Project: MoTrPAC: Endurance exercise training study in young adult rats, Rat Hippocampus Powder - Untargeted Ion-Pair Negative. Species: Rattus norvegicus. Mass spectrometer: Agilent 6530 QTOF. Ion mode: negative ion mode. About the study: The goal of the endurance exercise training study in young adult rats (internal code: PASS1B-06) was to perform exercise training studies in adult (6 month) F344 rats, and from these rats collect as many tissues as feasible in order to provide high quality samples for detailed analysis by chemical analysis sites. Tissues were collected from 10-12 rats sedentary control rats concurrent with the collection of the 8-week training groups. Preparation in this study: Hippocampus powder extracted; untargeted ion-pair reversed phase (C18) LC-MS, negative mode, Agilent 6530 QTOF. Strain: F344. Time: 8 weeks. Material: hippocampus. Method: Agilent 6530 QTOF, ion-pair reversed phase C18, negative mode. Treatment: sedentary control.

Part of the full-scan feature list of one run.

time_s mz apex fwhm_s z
1042 865.498 1.2e3 9 -
1042 754.504 1.1e3 15 -
1042 654.598 1.1e3 9 -
1042 925.563 9.5e2 22 -
1043 427.322 3.4e3 9 -
1043 1076.528 2.1e3 17 -
1043 878.549 1.6e3 7 -
1043 835.536 1.5e3 38 -
1043 763.543 1.3e3 15 -
1043 1077.036 1.2e3 14 -
1043 928.544 1.2e3 8 -
1043 1048.471 1.1e3 59 -
1043 777.595 1.0e3 4 -
1044 820.613 2.6e3 22 -
1044 785.589 1.1e3 12 -
1045 780.566 2.5e3 17 -
1045 840.493 2.2e3 8 1
1045 854.575 1.4e3 18 -
1045 945.579 1.3e3 30 -
1045 827.595 1.2e3 9 -
1045 410.162 9.8e2 20 -
1046 794.539 4.7e3 8 -
1046 413.327 3.8e3 24 -
1046 863.625 1.5e3 10 -
1046 928.536 1.4e3 41 -
1046 736.520 1.3e3 29 -
1046 598.968 1.1e3 15 -
1046 748.608 9.6e2 32 -
1047 841.577 3.2e3 26 -
1047 860.548 1.1e3 9 -
1047 898.616 1.1e3 6 -
1048 767.522 4.1e3 27 -
1048 112.986 1.4e3 5 -
1048 726.620 1.2e3 23 -
1048 516.967 1.0e3 23 -
1048 570.332 9.8e2 5 -
1048 491.322 9.5e2 7 -
1049 844.556 3.4e3 30 -
